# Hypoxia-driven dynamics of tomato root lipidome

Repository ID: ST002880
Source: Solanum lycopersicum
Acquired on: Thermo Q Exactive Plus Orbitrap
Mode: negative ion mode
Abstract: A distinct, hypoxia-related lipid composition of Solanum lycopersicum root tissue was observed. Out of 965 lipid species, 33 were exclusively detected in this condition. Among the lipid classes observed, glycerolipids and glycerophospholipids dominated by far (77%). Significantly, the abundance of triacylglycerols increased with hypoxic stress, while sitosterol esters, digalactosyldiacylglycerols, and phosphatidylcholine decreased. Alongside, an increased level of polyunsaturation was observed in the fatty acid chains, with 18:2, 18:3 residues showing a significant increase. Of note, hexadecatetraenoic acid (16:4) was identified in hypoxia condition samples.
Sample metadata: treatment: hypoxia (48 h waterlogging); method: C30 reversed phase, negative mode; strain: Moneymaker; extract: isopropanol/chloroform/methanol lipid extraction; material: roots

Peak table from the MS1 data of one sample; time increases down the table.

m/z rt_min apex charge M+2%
343.1399 1.03 1.3e5 - -
163.0326 1.03 1.3e5 - -
323.1506 1.03 1.2e5 - -
270.1431 1.03 1.2e5 - -
445.2440 1.03 1.2e5 - -
233.1029 1.03 1.2e5 - -
491.1773 1.03 1.1e5 - -
289.1296 1.03 1.1e5 - -
207.1022 1.03 9.5e4 - -
135.0287 1.06 3.4e5 - -
313.0721 1.06 3.0e5 - -
303.1452 1.06 2.6e5 - -
385.1881 1.06 2.5e5 - -
125.0959 1.06 2.4e5 - -
363.1665 1.06 2.1e5 - -
327.1816 1.06 2.0e5 - -
153.0911 1.06 2.0e5 - -
299.1866 1.06 1.8e5 - -
311.1505 1.06 1.7e5 - -
105.0179 1.06 1.7e5 - -
259.1553 1.06 1.5e5 - -
347.1715 1.06 1.3e5 - -
259.1917 1.06 1.0e5 - -
711.3608 1.08 5.4e5 1 -
150.0009 1.08 4.3e5 - -
152.0343 1.08 3.8e5 - -
199.1333 1.08 3.8e5 - -
185.1176 1.08 3.7e5 - -
329.1331 1.08 3.7e5 - -
333.1708 1.08 3.2e5 - -
311.1867 1.08 2.7e5 - -
615.2819 1.08 2.3e5 - -
130.0861 1.08 2.1e5 - -
120.0111 1.08 1.8e5 - -
242.1478 1.08 1.6e5 - -
285.0771 1.08 1.5e5 - -
353.1973 1.08 1.4e5 - -
214.0506 1.11 5.4e5 - -
456.1877 1.11 3.3e5 - -
174.0399 1.11 2.6e5 - -
471.2237 1.11 1.1e5 - -
647.3444 1.11 9.7e4 - -
326.2057 1.14 4.9e5 - -
337.1274 1.14 4.7e5 - -
421.2083 1.14 4.6e5 - -
382.1482 1.14 3.9e5 - -
315.1814 1.14 3.2e5 - -
538.1148 1.14 2.1e5 - -
217.1441 1.14 2.1e5 - -
115.0023 1.14 2.0e5 - -
213.1492 1.14 2.0e5 - -
164.0708 1.14 1.8e5 - -
413.1432 1.14 1.4e5 - -
346.2026 1.14 1.3e5 - -
273.2075 1.14 7.5e4 - -
152.0706 1.16 5.4e5 - -
340.2130 1.16 5.2e5 1 -
243.1601 1.16 4.9e5 - -
283.1554 1.16 4.8e5 - -
314.1612 1.16 4.1e5 - -
435.2236 1.16 4.0e5 - -
231.1600 1.16 3.1e5 - -
101.0593 1.16 2.5e5 - -
209.1542 1.16 2.1e5 - -
423.1640 1.16 2.0e5 - -
329.1973 1.16 1.9e5 - -
287.2229 1.16 1.9e5 - -
285.2073 1.16 1.6e5 - -
283.1916 1.16 1.6e5 - -
535.3276 1.16 1.5e5 - -
339.2176 1.16 1.4e5 - -
323.2230 1.16 1.4e5 - -
177.0913 1.16 1.3e5 - -
318.1920 1.16 1.3e5 - -
287.1867 1.16 1.3e5 - -
348.2182 1.16 1.3e5 - -
245.1758 1.16 9.7e4 - -
299.2230 1.16 6.3e4 - -
201.1490 1.19 5.3e5 - -
207.1386 1.19 3.5e5 - -
257.1758 1.19 3.4e5 - -
392.0935 1.19 3.4e5 - -
325.1660 1.19 2.9e5 - -
397.1481 1.19 2.9e5 - -
313.2386 1.19 2.8e5 - -
225.1492 1.19 2.7e5 - -
211.1336 1.19 2.5e5 - -
361.1331 1.19 2.5e5 - -
381.1533 1.19 2.5e5 - -
341.1607 1.19 2.2e5 - -
273.1710 1.19 2.2e5 - -
307.1916 1.19 2.2e5 - -
399.2024 1.19 2.1e5 - -
357.2285 1.19 2.0e5 - -
305.1761 1.19 1.8e5 - -
395.2440 1.19 1.7e5 - -
367.0855 1.19 1.6e5 - -
224.0924 1.19 1.6e5 - -
355.2129 1.19 1.5e5 - -
351.0876 1.19 1.5e5 - -
197.9860 1.19 1.3e5 - -
351.2180 1.19 1.3e5 - -
341.2334 1.19 7.7e4 - -
227.1649 1.19 6.8e4 - -
331.2129 1.19 6.0e4 - -
136.8905 1.22 4.3e5 - -
382.2392 1.22 4.2e5 - -
170.8324 1.22 3.4e5 - -
296.1505 1.22 3.1e5 - -
242.0822 1.22 3.1e5 - -
168.8354 1.22 2.3e5 - -
428.2445 1.22 2.0e5 - -
281.1758 1.22 1.9e5 - -
271.1916 1.22 1.8e5 - -
333.1357 1.22 1.8e5 - -
135.8936 1.22 1.4e5 - -
295.1914 1.22 1.3e5 - -
163.8393 1.22 1.1e5 - -
511.0960 1.22 1.1e5 - -
132.8990 1.22 7.9e4 - -
447.2755 1.24 4.8e5 1 -
277.1842 1.24 3.3e5 - -
397.1958 1.24 2.8e5 - -
215.1648 1.24 1.7e5 - -
352.9930 1.24 1.5e5 - -
132.8667 1.24 8.5e4 - -
456.1462 1.24 6.7e4 - -
281.1393 1.24 6.5e4 - -
146.9224 1.27 5.3e5 - -
278.0253 1.27 5.0e5 1 -
412.0835 1.27 2.0e5 - -
215.0840 1.27 2.0e5 - -
346.9944 1.27 9.7e4 - -
198.9215 1.27 8.7e4 - -
251.1097 1.27 7.2e4 - -
217.0811 1.27 7.0e4 - -
293.8698 1.27 6.7e4 - -
249.1494 1.29 3.4e5 1 -
179.8915 1.29 1.2e5 - -
293.1397 1.29 1.1e5 - -
243.0328 1.29 9.0e4 - -
312.1456 1.29 8.2e4 - -
161.0445 1.29 5.8e4 - -
179.0284 1.32 1.6e5 - -
430.1639 1.35 1.3e5 - -
262.0303 1.35 7.5e4 - -
409.1323 1.35 5.4e4 - -
554.1699 1.37 3.5e5 1 -
661.3250 1.37 2.1e5 1 -
269.1760 1.37 2.0e5 1 -
334.1660 1.37 1.9e5 - -
293.1009 1.37 1.4e5 - -
396.1744 1.37 1.1e5 - -
541.1018 1.37 9.5e4 - -
536.2995 1.37 6.3e4 - -
182.9878 1.40 1.1e5 - -
540.1169 1.40 5.6e4 - -
438.2498 1.40 5.3e4 - -
179.1135 1.43 1.7e5 - -
148.9379 1.43 1.5e5 - -
324.0304 1.43 8.6e4 - -
351.9939 1.43 6.4e4 - -
187.9411 1.43 5.4e4 - -
312.1723 1.48 2.9e5 1 -
239.0669 1.48 1.7e5 - -
258.0569 1.48 1.4e5 - -
454.1303 1.48 1.2e5 - -
291.1994 1.48 1.0e5 - -
253.1809 1.48 8.0e4 - -
159.9818 1.48 6.4e4 - -
117.9177 1.51 5.4e5 - -
267.1539 1.51 1.7e5 - -
476.2785 1.51 1.5e5 - -
287.9037 1.51 6.6e4 - -
539.3133 1.51 6.1e4 - -
116.8858 1.51 5.8e4 - -
196.9212 1.53 1.7e5 - -
286.0516 1.53 1.5e5 - -
265.1629 1.53 1.0e5 - -
115.9230 1.56 1.5e5 - -
157.1224 1.56 7.2e4 - -
394.0794 1.59 1.6e5 - -
115.9159 1.59 1.1e5 - -
206.8827 1.59 7.3e4 - -
301.0749 1.59 5.9e4 - -
146.9223 1.61 4.9e5 - -
146.9375 1.61 4.6e5 - -
225.8970 1.61 2.5e5 - -
163.8964 1.61 1.4e5 - -
207.9306 1.61 1.2e5 - -
213.9182 1.61 1.2e5 - -
396.0882 1.61 1.2e5 - -
174.9254 1.61 1.1e5 - -
481.2021 1.61 1.1e5 - -
160.8917 1.61 1.0e5 - -
346.0725 1.61 9.5e4 - -
241.9134 1.61 7.5e4 - -
189.9302 1.61 7.3e4 - -
176.9125 1.61 6.5e4 - -
539.1099 1.61 5.6e4 - -
103.9299 1.61 5.4e4 - -
421.2268 1.64 5.1e5 1 -
131.9144 1.64 4.5e5 - -
353.2006 1.64 4.4e5 1 -
231.9314 1.64 4.3e5 - -
180.9726 1.64 3.9e5 - -
249.9781 1.64 2.5e5 - -
101.9227 1.64 2.1e5 - -
206.9722 1.64 2.0e5 - -
151.9878 1.64 1.5e5 - -
115.9150 1.64 1.5e5 - -
251.1652 1.64 1.4e5 - -
187.9259 1.64 1.3e5 - -
146.9302 1.64 1.2e5 - -
144.9783 1.64 1.1e5 - -
267.1967 1.64 9.9e4 - -
191.9188 1.64 7.6e4 - -
150.9334 1.64 7.0e4 - -
233.9304 1.64 6.9e4 - -
152.9774 1.64 6.5e4 - -
190.9205 1.67 2.5e5 1 -
119.9230 1.67 1.6e5 - -
178.9769 1.67 1.2e5 - -
154.9731 1.67 1.1e5 - -
339.2329 1.67 1.0e5 1 -
156.8938 1.67 9.8e4 - -
171.1382 1.67 9.1e4 - -
395.1711 1.69 5.1e5 - -
342.8551 1.69 3.6e5 - -
271.0645 1.69 3.4e5 1 -
317.1329 1.69 3.1e5 1 -
341.8574 1.69 2.9e5 - -
229.1806 1.69 1.4e5 - -
343.8525 1.69 1.4e5 - -
323.2230 1.69 9.3e4 - -
314.8607 1.69 8.3e4 - -
416.3213 1.69 6.5e4 - -
442.1982 1.69 6.4e4 - -
335.1501 1.69 6.1e4 - -
207.1749 1.69 6.0e4 - -
132.9274 1.69 5.6e4 - -
367.0855 1.69 5.5e4 - -
317.0642 1.69 5.3e4 - -
148.9177 1.72 2.9e5 - -
315.2541 1.72 1.8e5 - -
510.1675 1.72 1.7e5 - -
277.1445 1.72 1.6e5 - -
340.8597 1.72 1.4e5 - -
351.2212 1.72 1.2e5 - -
116.9234 1.72 8.6e4 - -
144.8670 1.72 8.6e4 - -
112.9462 1.72 8.2e4 - -
507.2729 1.72 6.6e4 - -
272.0726 1.72 5.2e4 - -
397.2267 1.75 2.0e5 - -
144.9284 1.75 1.2e5 - -
303.1538 1.75 1.0e5 - -
383.0929 1.75 1.0e5 - -
215.8455 1.75 9.3e4 - -
163.9209 1.75 8.3e4 - -
562.3151 1.78 3.9e5 1 -
134.9206 1.78 2.5e5 - -
475.2662 1.78 1.3e5 - -
300.1535 1.78 5.8e4 - -
291.1986 1.80 1.7e5 - -
115.8796 1.80 1.7e5 - -
115.9605 1.80 1.6e5 - -
158.9676 1.80 1.1e5 - -
158.9106 1.80 9.2e4 - -
158.9801 1.80 8.2e4 - -
316.9650 1.80 5.6e4 - -
101.9400 1.83 3.9e5 - -
316.0621 1.83 3.1e5 - -
415.3180 1.83 2.3e5 - -
249.1495 1.83 1.6e5 - -
144.8651 1.83 1.1e5 - -
116.8861 1.83 8.0e4 - -
116.9227 1.83 6.8e4 - -
474.2627 1.85 4.5e5 - -
102.9306 1.85 2.2e5 - -
128.9273 1.85 2.0e5 - -
115.9150 1.85 1.6e5 - -
423.2758 1.85 9.9e4 - -
380.0934 1.85 9.7e4 - -
116.9313 1.85 8.6e4 - -
299.2230 1.85 7.9e4 - -
393.2496 1.85 7.9e4 - -
595.2895 1.85 6.2e4 - -
424.2474 1.85 5.8e4 - -
130.9278 1.88 4.4e5 - -
160.9174 1.88 2.6e5 - -
295.2280 1.88 2.2e5 1 -
413.1907 1.88 1.8e5 - -
115.9594 1.88 1.8e5 - -
312.9711 1.88 1.5e5 - -
375.1849 1.88 1.4e5 - -
118.9314 1.88 1.3e5 - -
144.9796 1.88 1.2e5 - -
165.0399 1.88 5.7e4 - -
164.8945 1.88 5.5e4 - -
215.1284 1.88 5.2e4 - -
360.9736 1.91 2.4e5 - -
291.1604 1.91 2.3e5 1 -
472.2705 1.91 2.1e5 - -
115.9155 1.91 2.0e5 - -
297.1709 1.91 1.8e5 - -
144.9162 1.91 1.4e5 - -
112.9802 1.91 1.0e5 - -
243.1964 1.91 8.1e4 - -
281.1760 1.91 7.9e4 - -
413.0507 1.91 6.7e4 - -
112.9978 1.91 6.5e4 - -
101.0230 1.91 6.1e4 - -
512.2996 1.91 5.9e4 - -
426.2652 1.93 2.7e5 1 -
358.9766 1.93 2.7e5 - -
351.0907 1.93 1.8e5 - -
115.9237 1.93 1.7e5 - -
158.9814 1.93 1.2e5 - -
362.9706 1.93 1.1e5 - -
159.0388 1.93 9.9e4 - -
116.9236 1.93 9.0e4 - -
158.9085 1.93 7.5e4 - -
159.9382 1.93 6.7e4 - -
100.9287 1.93 5.7e4 - -
314.9681 1.96 1.3e5 - -
112.9882 1.96 1.0e5 - -
193.0344 1.96 5.9e4 - -
327.1805 1.96 5.7e4 - -
299.1501 1.99 2.1e5 - -
160.9345 2.01 2.3e5 - -
148.9379 2.01 1.5e5 - -
116.9237 2.01 1.1e5 - -
115.8783 2.04 1.5e5 - -
202.8567 2.04 5.3e4 - -
373.1693 2.07 6.1e4 - -
195.9237 2.07 5.4e4 - -
115.9150 2.09 1.5e5 - -
183.0112 2.15 5.6e4 - -
538.3152 2.17 8.6e4 - -
201.8488 2.17 6.2e4 - -
134.9206 2.20 2.2e5 - -
129.9352 2.20 9.5e4 - -
351.1848 2.20 9.2e4 - -
112.9885 2.20 8.4e4 - -
452.2787 2.20 6.9e4 - -
250.1448 2.23 3.6e5 1 -
130.9277 2.23 3.4e5 - -
305.2158 2.23 1.1e5 - -
497.1795 2.25 7.3e4 1 -
526.3151 2.28 3.9e5 1 -
144.9175 2.28 1.0e5 - -
297.2436 2.28 8.1e4 - -
116.9237 2.28 8.1e4 - -
441.2526 2.28 6.7e4 - -
473.2743 2.28 6.6e4 - -
326.1879 2.31 2.7e5 - -
115.9606 2.31 1.2e5 - -
450.2627 2.31 7.0e4 - -
529.3028 2.31 5.9e4 - -
158.9675 2.31 5.2e4 - -
213.9182 2.33 1.5e5 - -
144.9164 2.33 1.1e5 - -
287.9038 2.33 1.1e5 - -
438.2628 2.36 4.2e5 1 -
170.8324 2.39 5.5e4 - -
666.0602 2.41 7.8e4 1 -
165.8936 2.41 6.7e4 - -
571.2889 2.44 3.0e5 1 -
144.9281 2.44 1.0e5 - -
388.2705 2.44 7.2e4 - -
116.9314 2.44 7.1e4 - -
171.9309 2.44 6.0e4 - -
116.9238 2.47 1.0e5 - -
193.9308 2.47 9.3e4 - -
383.1867 2.55 3.6e5 1 -
112.9799 2.55 7.6e4 - -
418.8763 2.60 8.3e4 - -
269.2124 2.65 2.2e5 1 -
244.8486 2.65 9.1e4 - -
578.3465 2.65 6.7e4 - -
158.9676 2.65 5.4e4 - -
293.2124 2.68 3.6e5 1 -
433.2362 2.68 1.7e5 - -
112.9977 2.71 5.3e4 - -
353.2125 2.73 1.2e5 1 -
332.8266 2.76 8.1e4 - -
319.2313 2.76 5.3e4 - -
505.3022 2.78 7.1e4 1 -
183.8972 2.78 6.3e4 - -
163.8964 2.81 2.3e5 - -
113.0232 2.81 1.6e5 - -
179.8915 2.81 1.1e5 - -
293.8699 2.81 1.0e5 - -
144.9795 2.81 9.1e4 - -
277.8749 2.81 7.7e4 - -
181.8886 2.81 5.6e4 - -
483.2730 2.84 2.9e5 1 11
443.3493 2.84 1.7e5 1 -
337.2058 2.86 3.0e5 1 -
